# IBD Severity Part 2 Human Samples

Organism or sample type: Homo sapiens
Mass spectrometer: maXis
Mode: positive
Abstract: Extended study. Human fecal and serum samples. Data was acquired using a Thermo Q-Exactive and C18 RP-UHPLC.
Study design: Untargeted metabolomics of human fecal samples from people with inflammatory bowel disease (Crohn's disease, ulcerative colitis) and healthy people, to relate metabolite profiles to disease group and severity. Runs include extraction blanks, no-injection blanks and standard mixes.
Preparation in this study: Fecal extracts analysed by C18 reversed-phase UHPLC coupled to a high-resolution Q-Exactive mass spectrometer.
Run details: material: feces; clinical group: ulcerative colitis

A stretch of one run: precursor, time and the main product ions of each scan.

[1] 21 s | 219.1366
72.082 <10>
74.060 <17>
84.080 <10>
119.035 <34>
120.036 <6>
121.050 <7>
136.060 <8>
137.045 <7>
148.061 <100>
160.062 <9>
162.075 <8>

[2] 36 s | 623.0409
289.943 <5>
331.955 <6>
351.961 <7>
393.970 <20>
413.977 <8>
415.971 <10>
455.985 <15>
457.982 <6>
475.992 <20>
477.988 <40>
540.007 <100>
541.005 <10>
558.014 <31>

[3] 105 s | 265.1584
91.056 <5>
93.070 <3>
103.054 <49>
119.073 <4>
120.080 <100>
121.084 <11>
158.925 <3>

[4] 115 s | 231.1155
84.960 <8>
86.100 <5>
115.051 <5>
117.057 <16>
118.063 <13>
119.064 <6>
129.068 <5>
130.065 <35>
142.057 <5>
143.072 <100>
144.079 <7>
146.060 <5>
154.062 <17>
155.063 <5>
156.081 <18>
157.089 <9>
158.096 <65>
158.922 <5>
159.099 <5>
167.072 <10>
168.079 <27>
170.061 <6>

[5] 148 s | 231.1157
70.066 <10>
84.955 <6>
91.057 <12>
103.054 <13>
115.054 <10>
117.055 <9>
118.065 <12>
120.079 <6>
130.064 <40>
132.081 <10>
143.073 <100>
144.079 <12>
146.059 <12>
147.063 <5>
154.062 <23>
156.080 <38>
157.091 <16>
158.060 <6>
158.095 <74>
167.073 <13>
168.084 <17>
169.081 <7>

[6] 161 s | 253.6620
86.096 <15>
95.061 <7>
103.056 <6>
116.073 <12>
118.062 <7>
120.080 <100>
121.084 <9>
129.101 <10>
130.085 <9>
157.135 <7>
166.060 <6>
175.119 <25>
205.105 <7>

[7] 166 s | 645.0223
230.122 <46>
314.143 <38>
445.241 <57>
510.241 <48>
599.237 <44>
627.314 <50>
642.329 <55>
643.329 <77>
645.014 <100>

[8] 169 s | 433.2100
84.081 <4>
86.098 <12>
101.072 <3>
102.053 <3>
104.050 <3>
114.054 <2>
120.079 <5>
130.058 <2>
136.076 <5>
138.069 <3>
153.063 <3>
155.083 <3>
159.090 <3>
173.124 <2>
180.101 <4>
183.109 <2>
187.142 <3>
200.134 <2>
221.125 <3>
227.083 <3>
233.143 <3>
239.111 <3>
241.063 <3>
243.131 <2>
302.143 <2>
373.172 <2>
433.205 <100>

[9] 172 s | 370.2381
70.064 <10>
83.060 <15>
84.044 <13>
84.078 <7>
86.095 <40>
91.054 <9>
95.085 <7>
110.071 <100>
111.074 <16>
112.091 <6>
118.064 <7>
120.079 <5>
121.066 <6>
129.065 <8>
129.100 <6>
132.078 <8>
136.075 <30>
146.066 <7>
156.075 <19>
159.092 <12>
175.025 <6>
175.123 <5>
188.069 <15>
196.145 <13>
197.125 <14>
199.072 <5>
247.934 <5>
324.228 <12>

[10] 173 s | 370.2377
58.959 <10>
70.064 <13>
74.060 <7>
84.045 <32>
84.079 <17>
86.095 <21>
103.055 <12>
110.071 <100>
111.074 <16>
120.081 <53>
121.062 <8>
129.065 <12>
129.105 <11>
130.061 <10>
130.087 <9>
136.075 <17>
143.119 <9>
146.060 <11>
152.105 <8>
156.079 <20>
171.114 <13>
196.144 <15>
197.127 <11>
219.113 <7>
235.101 <7>
324.229 <13>
325.239 <8>
370.232 <17>

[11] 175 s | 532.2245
86.096 <7>
110.072 <6>
143.035 <5>
143.117 <3>
155.082 <3>
187.144 <5>
201.124 <4>
202.081 <5>
203.117 <4>
215.137 <5>
229.115 <4>
231.064 <4>
233.150 <3>
237.090 <4>
263.139 <3>
265.086 <7>
275.091 <22>
293.079 <12>
297.110 <6>
301.149 <3>
325.112 <6>
342.110 <8>
429.163 <4>
458.125 <3>
473.143 <100>
474.148 <36>
475.155 <5>
532.217 <7>

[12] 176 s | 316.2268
69.071 <8>
70.068 <8>
84.044 <3>
84.081 <10>
85.084 <3>
86.096 <100>
87.100 <7>
110.069 <4>
111.077 <4>
116.069 <3>
120.081 <10>
124.991 <4>
129.102 <3>
130.066 <6>
144.080 <5>
150.092 <3>
157.131 <15>
159.034 <3>
168.093 <3>
175.121 <8>
180.102 <3>
207.114 <4>
240.138 <4>
270.108 <3>

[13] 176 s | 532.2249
70.066 <5>
86.095 <7>
104.053 <8>
118.086 <6>
136.075 <7>
147.075 <4>
159.090 <5>
173.090 <15>
181.048 <5>
183.085 <5>
185.165 <6>
187.104 <4>
187.142 <6>
201.086 <9>
213.157 <9>
215.139 <7>
265.082 <6>
275.090 <12>
276.123 <4>
293.088 <6>
297.109 <7>
299.089 <4>
319.096 <6>
329.179 <7>
342.114 <6>
458.125 <7>
473.145 <100>
474.154 <22>

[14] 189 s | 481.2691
70.066 <24>
72.079 <40>
84.082 <36>
86.098 <49>
93.046 <16>
110.071 <100>
116.070 <16>
120.081 <55>
121.075 <16>
129.105 <17>
136.078 <73>
138.088 <23>
143.117 <20>
157.134 <28>
159.090 <39>
166.086 <29>
176.106 <21>
184.100 <19>
187.109 <25>
187.148 <15>
194.084 <16>
202.082 <24>
216.103 <19>
231.118 <16>
278.131 <27>
320.181 <20>
348.160 <15>
465.222 <16>

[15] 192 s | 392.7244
84.079 <19>
86.096 <40>
101.073 <10>
110.070 <10>
116.070 <16>
120.080 <29>
129.101 <10>
136.075 <17>
141.101 <12>
143.076 <8>
155.117 <25>
156.120 <7>
166.086 <21>
183.113 <26>
188.077 <8>
200.139 <100>
209.101 <17>
227.102 <9>
228.135 <13>
255.057 <10>
300.141 <10>
301.136 <7>
322.182 <11>
330.994 <7>
333.151 <7>
359.162 <6>
390.163 <8>
391.188 <9>

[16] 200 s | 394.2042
70.029 <5>
70.065 <7>
84.080 <21>
86.095 <24>
102.056 <5>
113.106 <4>
120.080 <100>
121.083 <6>
129.101 <11>
130.065 <16>
136.991 <5>
141.099 <4>
147.115 <4>
155.117 <9>
161.110 <4>
166.085 <8>
172.075 <6>
175.085 <11>
176.089 <5>
183.114 <5>
190.085 <17>
200.072 <5>
202.042 <4>
217.099 <11>
235.108 <37>
256.094 <4>
272.131 <5>

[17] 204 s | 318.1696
72.960 <19>
84.080 <54>
114.088 <22>
130.064 <21>
137.064 <23>
153.016 <24>
168.101 <34>
178.088 <22>
179.815 <31>
180.103 <100>
195.090 <20>
214.086 <21>
220.093 <27>
221.058 <23>
257.060 <19>
257.159 <25>
301.152 <35>

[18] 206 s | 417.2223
84.082 <8>
86.096 <37>
100.112 <8>
110.097 <7>
113.107 <7>
120.010 <13>
120.081 <13>
127.122 <11>
130.067 <7>
141.104 <6>
146.025 <22>
155.118 <100>
156.123 <12>
159.091 <8>
165.101 <8>
171.148 <8>
174.023 <7>
183.112 <7>
187.089 <14>
191.048 <9>
213.103 <23>
215.082 <10>
250.192 <16>
259.105 <7>
276.139 <19>
296.196 <34>
328.167 <39>
417.222 <9>

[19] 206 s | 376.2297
70.065 <14>
72.080 <9>
80.053 <4>
86.095 <21>
98.095 <4>
120.080 <100>
121.083 <5>
124.110 <6>
129.101 <4>
130.062 <4>
141.064 <4>
146.057 <5>
149.058 <4>
150.055 <4>
156.076 <4>
159.117 <4>
169.135 <8>
172.114 <16>
177.093 <4>
184.133 <4>
207.037 <3>
217.134 <8>
218.085 <3>
228.098 <4>
263.141 <4>
299.053 <3>

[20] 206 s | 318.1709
124.075 <7>
136.076 <7>
136.921 <6>
150.092 <8>
159.091 <10>
164.070 <11>
174.091 <6>
180.101 <19>
190.081 <9>
195.087 <5>
201.114 <6>
228.125 <6>
230.160 <6>
231.112 <7>
244.123 <7>
245.142 <6>
246.136 <51>
247.143 <43>
256.126 <11>
257.135 <9>
257.166 <100>
258.171 <8>
273.163 <12>
275.155 <6>
283.142 <19>
286.129 <8>
301.154 <58>
302.157 <16>

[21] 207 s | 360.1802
86.096 <100>
102.058 <5>
113.060 <4>
120.083 <8>
130.090 <3>
132.102 <13>
133.103 <4>
136.078 <3>
180.100 <5>
199.180 <38>
200.184 <6>
215.071 <4>
224.105 <3>
227.178 <11>
228.179 <3>
245.186 <25>
252.139 <3>
276.122 <3>
282.202 <3>
311.684 <4>
316.171 <4>
334.051 <4>
357.156 <3>
357.668 <20>
358.183 <5>
360.176 <78>

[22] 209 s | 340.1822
84.084 <11>
89.062 <19>
130.067 <22>
131.069 <15>
164.069 <11>
165.073 <28>
174.072 <17>
180.102 <15>
183.076 <15>
184.082 <12>
188.069 <13>
189.043 <13>
304.880 <10>
307.180 <11>
337.665 <13>
338.170 <32>
340.178 <100>

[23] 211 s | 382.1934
69.033 <36>
86.097 <37>
120.078 <54>
121.084 <32>
129.100 <27>
133.053 <22>
164.068 <26>
166.084 <26>
219.154 <22>
236.003 <24>
259.124 <36>
266.167 <28>
270.119 <37>
329.101 <24>
338.135 <24>
357.165 <30>
357.666 <46>
379.175 <22>
379.679 <100>
380.017 <25>
380.180 <69>

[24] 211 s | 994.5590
227.176 <2>
324.230 <2>
421.285 <2>
574.278 <2>
637.290 <2>
644.006 <5>
671.325 <4>
672.334 <2>
734.400 <3>
735.412 <3>
768.378 <100>
769.376 <33>
770.384 <10>
817.141 <2>
991.460 <3>
994.544 <50>

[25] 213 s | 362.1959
86.096 <9>
116.069 <11>
124.078 <10>
126.095 <8>
133.085 <11>
142.124 <6>
187.142 <7>
201.125 <6>
203.087 <6>
209.794 <7>
226.115 <8>
235.147 <8>
263.082 <7>
279.127 <12>
297.135 <11>
328.098 <5>
359.683 <26>
360.142 <7>
362.193 <100>

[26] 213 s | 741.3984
182.080 <2>
191.079 <2>
229.150 <2>
340.132 <2>
441.283 <2>
470.752 <2>
505.261 <2>
581.678 <2>
598.315 <2>
741.388 <100>

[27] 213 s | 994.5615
575.271 <5>
644.008 <9>
671.314 <4>
671.353 <7>
768.378 <100>
769.386 <39>
770.384 <15>
771.364 <6>
865.457 <4>
991.474 <4>

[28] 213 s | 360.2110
86.096 <100>
132.101 <7>
133.085 <7>
169.040 <7>
187.145 <8>
198.122 <8>
199.178 <31>
211.039 <7>
211.116 <6>
227.178 <12>
232.118 <6>
245.187 <9>
254.066 <5>
259.100 <5>
260.081 <5>
277.099 <9>
279.126 <7>
315.149 <18>
316.151 <6>
337.175 <7>
341.165 <6>
358.170 <5>

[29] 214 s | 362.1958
86.097 <59>
96.084 <27>
153.019 <47>
177.055 <67>
180.104 <40>
187.108 <25>
206.115 <28>
207.126 <20>
215.136 <23>
224.939 <30>
233.098 <21>
242.111 <19>
261.051 <24>
303.081 <100>
314.177 <25>
328.158 <22>
359.177 <20>
359.690 <30>

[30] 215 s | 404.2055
70.065 <1>
87.046 <1>
89.059 <1>
109.101 <1>
120.081 <1>
144.078 <1>
164.060 <1>
166.082 <1>
167.087 <1>
188.111 <1>
246.115 <1>
249.168 <1>
259.122 <1>
262.156 <1>
279.134 <1>
326.149 <1>
341.231 <1>
343.097 <1>
349.183 <1>
387.213 <1>
401.194 <3>
401.695 <4>
402.183 <1>
404.201 <100>

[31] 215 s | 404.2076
84.082 <1>
86.098 <2>
89.059 <1>
99.043 <2>
120.081 <4>
148.041 <1>
206.081 <1>
218.142 <1>
225.088 <1>
229.077 <1>
232.093 <1>
251.214 <1>
259.123 <2>
282.123 <2>
292.097 <1>
305.126 <1>
312.135 <1>
321.129 <1>
347.069 <1>
370.176 <1>
379.687 <1>
385.148 <1>
401.190 <4>
401.695 <2>
402.158 <1>
402.192 <2>
402.229 <1>
404.202 <100>

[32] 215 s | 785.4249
136.076 <1>
445.207 <1>
459.210 <3>
485.304 <1>
619.259 <1>
783.319 <1>
785.414 <100>

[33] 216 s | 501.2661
84.081 <1>
86.099 <4>
89.061 <2>
132.101 <2>
133.086 <1>
136.075 <1>
166.082 <1>
171.110 <2>
173.077 <1>
173.129 <1>
180.096 <2>
201.123 <1>
215.139 <13>
216.141 <4>
229.154 <4>
263.138 <3>
270.181 <2>
361.184 <1>
379.169 <1>
398.230 <1>
404.221 <1>
447.272 <1>
498.202 <2>
498.251 <12>
498.714 <1>
498.754 <11>
499.257 <5>
501.259 <100>

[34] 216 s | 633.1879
72.083 <21>
86.096 <30>
101.070 <24>
120.082 <20>
136.074 <22>
159.091 <62>
199.187 <23>
216.122 <23>
229.155 <100>
230.151 <26>
235.111 <23>
263.142 <24>
270.161 <20>
285.138 <28>
303.088 <26>
303.164 <33>
305.177 <31>
326.212 <31>
331.098 <67>
342.198 <24>
423.261 <97>
424.272 <28>
466.171 <23>
471.082 <21>
483.115 <36>
488.133 <36>
551.279 <24>
631.236 <25>

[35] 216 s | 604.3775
70.066 <11>
86.098 <8>
120.079 <10>
133.060 <5>
136.074 <14>
141.063 <4>
180.102 <9>
185.166 <6>
199.181 <30>
201.131 <4>
215.138 <100>
216.139 <5>
217.095 <4>
217.143 <5>
227.172 <13>
229.113 <5>
233.131 <4>
234.128 <4>
261.161 <4>
263.054 <6>
284.193 <5>
296.088 <5>
300.128 <4>
303.165 <6>
358.154 <7>
378.200 <18>
470.238 <5>
602.236 <10>

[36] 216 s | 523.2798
116.069 <6>
120.082 <8>
129.096 <5>
136.076 <8>
160.094 <5>
172.075 <5>
180.099 <8>
200.139 <5>
215.139 <9>
228.128 <6>
229.152 <6>
230.117 <7>
263.105 <5>
297.124 <8>
326.119 <5>
332.112 <5>
343.105 <5>
405.160 <6>
476.227 <5>
479.695 <6>
487.263 <5>
517.221 <5>
520.206 <6>
520.259 <21>
520.306 <6>
520.758 <16>
521.199 <15>
523.273 <100>

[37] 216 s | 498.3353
70.065 <45>
86.094 <15>
120.082 <36>
124.070 <18>
136.075 <20>
171.111 <18>
180.100 <100>
194.118 <15>
215.138 <65>
224.068 <15>
229.155 <42>
242.113 <15>
251.083 <15>
258.071 <14>
261.129 <15>
264.127 <20>
271.110 <16>
284.079 <16>
303.170 <25>
311.132 <18>
332.109 <15>
344.056 <14>
353.153 <14>
355.999 <15>
369.108 <16>
374.197 <15>
453.237 <16>
476.740 <22>

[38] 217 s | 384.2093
84.079 <5>
86.095 <5>
107.046 <3>
121.085 <3>
122.065 <3>
124.077 <3>
136.074 <4>
138.090 <3>
173.128 <3>
177.006 <4>
180.104 <3>
181.101 <4>
188.074 <3>
203.075 <2>
221.125 <2>
225.069 <3>
231.060 <2>
247.112 <2>
258.143 <2>
260.121 <3>
320.178 <2>
323.013 <2>
338.186 <4>
366.205 <3>
381.196 <2>
381.695 <5>
382.196 <10>
384.204 <100>

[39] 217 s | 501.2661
86.096 <5>
89.057 <2>
90.977 <3>
133.088 <5>
166.084 <3>
177.109 <3>
215.136 <5>
216.152 <2>
229.155 <13>
230.154 <4>
249.123 <2>
270.179 <3>
302.207 <2>
316.133 <2>
329.142 <2>
346.089 <2>
406.205 <3>
425.146 <2>
438.268 <2>
439.151 <2>
448.204 <2>
481.270 <3>
498.191 <2>
498.250 <13>
498.751 <10>
499.252 <6>
499.334 <2>
501.260 <100>

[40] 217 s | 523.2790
70.065 <1>
89.059 <6>
120.084 <2>
133.088 <4>
155.070 <1>
173.129 <2>
195.124 <2>
201.120 <1>
215.140 <2>
246.084 <1>
263.154 <1>
331.172 <1>
364.088 <1>
373.243 <1>
416.141 <1>
438.161 <1>
439.164 <1>
446.083 <1>
496.231 <1>
498.248 <1>
502.206 <1>
503.303 <1>
520.263 <11>
520.765 <6>
521.167 <1>
521.265 <5>
521.763 <2>
523.273 <100>

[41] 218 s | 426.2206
86.098 <3>
89.060 <1>
115.053 <1>
120.079 <2>
133.085 <1>
136.075 <1>
143.128 <1>
157.131 <1>
177.113 <1>
180.100 <1>
185.130 <2>
186.132 <1>
198.059 <1>
227.105 <1>
235.100 <1>
241.151 <1>
245.188 <1>
249.126 <1>
263.070 <1>
323.102 <1>
329.120 <1>
378.188 <1>
401.189 <1>
408.140 <1>
409.276 <1>
423.207 <2>
423.709 <3>
426.215 <100>

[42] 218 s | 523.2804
86.096 <19>
89.060 <19>
120.082 <7>
133.085 <18>
155.069 <6>
156.076 <6>
156.101 <8>
177.111 <9>
187.107 <6>
199.097 <6>
215.137 <11>
217.104 <7>
227.181 <10>
229.156 <9>
233.163 <8>
287.147 <11>
293.133 <6>
295.165 <7>
303.165 <10>
337.105 <7>
370.138 <6>
416.135 <6>
498.238 <6>
520.264 <100>
520.763 <90>
521.209 <6>
521.266 <45>
521.763 <10>

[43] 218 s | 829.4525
177.111 <1>
337.177 <1>
464.232 <1>
474.246 <1>
574.302 <1>
826.363 <1>
829.443 <100>

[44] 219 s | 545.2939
86.097 <36>
87.047 <20>
89.059 <22>
129.102 <16>
136.075 <24>
159.093 <42>
169.096 <21>
213.159 <16>
215.136 <22>
229.155 <68>
230.154 <17>
263.135 <49>
303.168 <28>
314.207 <17>
341.222 <17>
390.187 <17>
420.186 <18>
423.203 <18>
424.165 <18>
456.167 <18>
470.229 <23>
523.001 <19>
523.272 <16>
542.278 <100>
542.783 <94>
543.157 <23>
543.253 <28>
543.781 <19>

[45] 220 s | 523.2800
70.064 <6>
86.097 <52>
133.085 <36>
137.059 <7>
155.070 <6>
159.090 <7>
177.111 <9>
180.108 <10>
199.177 <26>
200.183 <8>
213.125 <7>
220.123 <16>
227.176 <100>
228.183 <11>
243.125 <10>
279.176 <10>
295.166 <85>
296.167 <20>
303.173 <34>
340.258 <24>
462.222 <8>
475.160 <6>
507.183 <8>
520.262 <100>
520.762 <54>
521.272 <15>
521.335 <8>
521.757 <9>

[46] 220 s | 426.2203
70.066 <4>
87.045 <3>
89.058 <2>
136.076 <3>
159.095 <4>
180.101 <21>
181.103 <3>
263.111 <2>
270.141 <2>
273.005 <3>
304.133 <3>
319.234 <3>
357.006 <3>
365.194 <2>
385.070 <2>
401.197 <4>
412.159 <2>
423.206 <6>
423.702 <6>
424.184 <3>
426.215 <100>

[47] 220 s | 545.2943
86.095 <2>
89.059 <2>
129.102 <1>
133.086 <4>
143.117 <1>
155.072 <1>
159.093 <3>
177.113 <1>
180.105 <1>
201.124 <1>
215.136 <2>
229.157 <2>
243.128 <1>
252.127 <1>
284.184 <1>
287.149 <1>
296.161 <1>
300.152 <1>
385.154 <1>
415.164 <1>
460.748 <1>
516.239 <1>
521.103 <1>
542.275 <18>
542.344 <1>
542.781 <10>
543.283 <3>
545.286 <100>

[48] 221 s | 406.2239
72.082 <46>
86.096 <39>
89.058 <45>
120.082 <64>
133.085 <50>
137.059 <43>
144.084 <48>
148.089 <34>
166.089 <34>
177.111 <36>
180.104 <84>
240.085 <33>
261.102 <68>
263.102 <39>
263.136 <36>
269.099 <38>
277.117 <51>
279.134 <100>
289.094 <44>
308.135 <38>
322.116 <38>
335.199 <32>
391.102 <34>
403.203 <72>
403.714 <76>
404.208 <68>

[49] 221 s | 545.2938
86.096 <4>
89.059 <16>
133.084 <19>
155.070 <7>
159.094 <12>
171.112 <4>
180.103 <6>
187.088 <4>
215.136 <8>
217.131 <10>
229.154 <7>
243.126 <9>
261.135 <4>
300.155 <10>
331.174 <5>
351.196 <6>
385.149 <4>
403.171 <5>
460.744 <9>
542.208 <5>
542.276 <100>
542.780 <68>
543.280 <33>
543.780 <5>

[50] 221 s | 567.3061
86.097 <2>
89.058 <3>
133.083 <2>
177.108 <1>
199.093 <1>
233.160 <2>
243.121 <2>
303.175 <2>
304.175 <1>
349.181 <2>
375.207 <2>
389.199 <1>
393.199 <1>
441.116 <1>
452.182 <1>
462.148 <1>
465.024 <1>
518.746 <1>
564.174 <1>
564.289 <12>
564.793 <9>
565.238 <2>
565.299 <5>
565.788 <3>
567.298 <100>

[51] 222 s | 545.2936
89.057 <2>
95.049 <1>
111.042 <1>
120.082 <1>
133.086 <5>
137.060 <1>
159.091 <2>
177.111 <2>
180.103 <2>
215.138 <1>
229.123 <2>
229.159 <2>
230.158 <1>
233.164 <1>
243.124 <1>
300.158 <1>
301.156 <1>
318.180 <1>
331.177 <1>
349.183 <1>
385.156 <1>
460.748 <1>
489.262 <1>
542.275 <17>
542.778 <9>
543.278 <4>
543.776 <1>
545.285 <100>
